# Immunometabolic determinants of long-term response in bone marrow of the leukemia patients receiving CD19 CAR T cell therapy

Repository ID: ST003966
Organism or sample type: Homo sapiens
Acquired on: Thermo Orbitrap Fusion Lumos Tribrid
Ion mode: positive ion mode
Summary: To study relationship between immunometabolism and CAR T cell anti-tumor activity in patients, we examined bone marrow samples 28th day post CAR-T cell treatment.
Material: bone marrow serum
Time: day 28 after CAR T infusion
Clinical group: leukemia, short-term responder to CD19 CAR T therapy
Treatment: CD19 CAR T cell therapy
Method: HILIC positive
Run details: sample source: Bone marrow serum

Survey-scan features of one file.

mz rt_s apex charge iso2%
401.3412 57 8.5e5 - -
380.1678 57 7.0e5 1 -
291.2531 57 3.7e5 - -
328.1097 57 3.2e5 - -
381.2977 58 1.7e6 - -
109.5315 58 1.3e6 - -
352.3209 58 1.3e6 1 -
454.3377 58 1.2e6 - -
396.2955 58 1.0e6 - -
354.3365 58 8.1e5 - -
702.5350 58 7.7e5 - -
394.3527 58 7.5e5 - -
512.3792 58 6.6e5 - -
417.3708 58 5.9e5 - -
87.0440 58 5.1e5 - -
99.0552 58 4.2e5 - -
336.3112 58 3.9e5 - -
415.3574 58 3.5e5 - -
213.1130 58 3.0e5 - -
123.1168 58 1.1e6 - -
285.2789 58 9.3e5 - -
256.2635 58 7.8e5 - -
513.3863 58 7.3e5 - -
438.3785 58 6.8e5 - -
219.0570 58 3.1e5 - -
283.1751 58 2.6e5 - -
247.2421 59 1.5e6 - -
440.3221 59 1.2e6 - -
498.3639 59 1.2e6 - -
484.3660 59 8.5e5 - -
110.0600 59 4.6e5 - -
437.3992 59 4.6e5 - -
335.2794 59 3.8e5 - -
106.0651 59 3.6e5 - -
455.3451 59 1.2e6 - -
201.0546 59 1.1e6 - -
336.3260 59 9.4e5 - -
115.0542 59 5.3e5 - -
608.4479 60 1.9e6 - -
163.1480 60 1.6e6 - -
484.3493 60 1.2e6 - -
461.8378 60 1.2e6 2 -
315.1342 61 1.7e6 - -
652.4733 61 1.5e6 - -
513.3709 61 1.2e6 - -
528.3752 62 1.8e6 - -
105.0698 62 1.7e6 - -
109.1011 62 1.7e6 - -
179.1431 62 1.5e6 - -
147.1168 62 1.4e6 - -
89.0597 62 1.4e6 - -
380.0986 62 1.3e6 - -
80.0495 62 1.2e6 - -
426.3075 62 1.1e6 - -
421.3676 62 1.1e6 - -
135.1169 62 1.0e6 - -
121.1012 62 9.4e5 - -
97.0648 62 7.0e5 - -
280.1365 62 6.9e5 - -
477.3933 62 1.6e6 - -
451.3781 62 1.2e6 - -
417.3374 62 1.1e6 - -
293.2114 62 1.1e6 - -
401.3414 62 7.3e5 - -
386.2751 63 1.7e6 - -
256.2998 64 1.2e6 - -
257.1624 65 1.8e6 - -
202.2166 65 1.7e6 - -
727.5744 66 5.1e5 - -
689.5585 66 1.1e6 1 -
97.0396 66 2.2e5 - -
673.5275 67 1.2e6 - -
330.3368 67 3.6e5 - -
428.3730 67 7.2e5 - -
283.1076 67 3.9e5 - -
126.1364 68 8.6e5 - -
430.3011 68 7.4e5 - -
235.1081 68 4.5e5 - -
284.2068 68 2.8e5 - -
279.0936 68 2.2e5 - -
274.2740 68 5.8e5 - -
474.3272 68 4.4e5 - -
744.5885 68 2.9e5 - -
369.2479 68 2.5e5 - -
398.3268 69 6.4e5 - -
647.5116 69 5.3e5 - -
209.1384 69 3.6e5 - -
186.2217 69 3.3e5 - -
552.4020 69 2.8e5 - -
300.1427 69 2.5e5 - -
734.5660 70 5.4e5 - -
325.2221 70 4.6e5 - -
422.3264 70 4.2e5 - -
230.2485 70 2.1e5 - -
570.3549 70 1.4e6 - -
124.0869 70 1.2e6 - -
260.0587 70 6.9e5 - -
219.1747 70 3.1e5 - -
572.3702 71 7.5e5 - -
548.3686 71 6.6e5 - -
124.9999 71 4.9e5 - -
506.3602 71 4.2e5 - -
281.1955 71 2.9e5 - -
126.0815 71 2.3e5 - -
193.0948 71 1.7e6 - -
568.3395 71 1.4e6 1 -
126.0588 71 1.3e6 - -
126.0964 71 1.1e6 - -
328.2331 71 9.1e5 - -
550.3866 71 7.6e5 - -
143.0616 71 7.3e5 - -
542.3235 71 6.8e5 - -
370.2951 71 6.4e5 - -
416.2852 71 6.0e5 - -
551.3918 71 4.7e5 - -
305.1247 71 3.2e5 - -
111.0917 71 3.0e5 - -
228.0197 71 2.8e5 - -
354.0717 71 2.2e5 - -
508.3756 72 1.5e6 - -
518.3223 72 1.2e6 - -
372.2591 72 1.2e6 - -
130.1590 72 1.0e6 - -
494.3241 72 1.0e6 - -
267.1803 72 7.7e5 - -
298.0859 72 7.3e5 - -
478.3287 72 6.1e5 - -
311.2067 72 5.7e5 - -
571.3586 72 5.4e5 - -
460.3114 72 5.1e5 - -
482.3238 72 4.8e5 - -
508.3397 72 4.0e5 - -
504.3400 72 3.0e5 - -
507.3661 72 2.4e5 - -
384.7721 72 8.4e5 2 -
253.1647 72 2.9e5 - -
114.0662 73 4.1e5 - -
126.1001 74 3.6e5 - -
257.1852 74 2.9e5 - -
415.2119 74 2.5e5 - -
101.0597 74 2.3e5 - -
120.0808 74 2.2e5 - -
146.9803 74 2.2e5 - -
126.0858 74 8.1e5 - -
602.4292 74 2.8e5 - -
156.1383 74 2.8e5 - -
458.3322 74 2.6e5 - -
624.4416 74 2.5e5 - -
356.2641 74 1.7e5 - -
92.0369 74 1.7e5 - -
573.4080 75 2.6e5 - -
217.1047 75 2.3e5 - -
281.0896 75 2.1e5 - -
367.2379 75 1.8e5 - -
396.3465 75 1.8e5 - -
74.0964 76 1.7e6 - -
318.0516 76 3.0e5 - -
502.3574 76 2.5e5 - -
229.1992 76 2.4e5 - -
664.4559 76 2.4e5 - -
578.2541 76 2.3e5 - -
196.1446 76 1.9e5 - -
114.0913 76 1.2e6 - -
181.1587 76 6.1e5 - -
544.3870 76 2.6e5 - -
259.0941 76 2.5e5 - -
617.4345 76 1.9e5 - -
199.1692 77 5.3e5 - -
380.0985 77 1.9e5 - -
136.1120 77 1.7e5 - -
91.0542 78 5.5e5 - -
80.1310 78 5.4e5 - -
322.2953 78 2.6e5 - -
198.1852 78 2.3e5 - -
581.2392 78 1.7e6 1 17
444.3165 78 5.9e5 - -
295.1079 78 5.5e5 - -
271.1441 78 5.0e5 - -
158.1539 78 2.3e5 - -
383.2040 78 2.2e5 - -
546.3820 78 2.2e5 - -
255.1128 78 2.0e5 - -
230.1402 78 1.8e5 - -
166.0863 78 1.7e5 - -
301.0896 78 1.7e5 - -
74.0964 79 1.7e6 - -
346.2223 79 5.4e5 - -
225.1023 79 2.4e5 - -
126.0826 79 1.9e5 - -
126.0986 79 4.6e5 - -
592.4935 79 3.0e5 - -
301.1182 79 2.8e5 - -
317.2687 80 1.5e6 - -
126.0863 80 7.9e5 - -
342.2486 80 5.9e5 - -
558.4729 80 5.5e5 - -
104.9923 80 4.8e5 - -
153.1275 80 4.6e5 - -
313.2739 80 3.9e5 - -
617.4742 80 3.9e5 - -
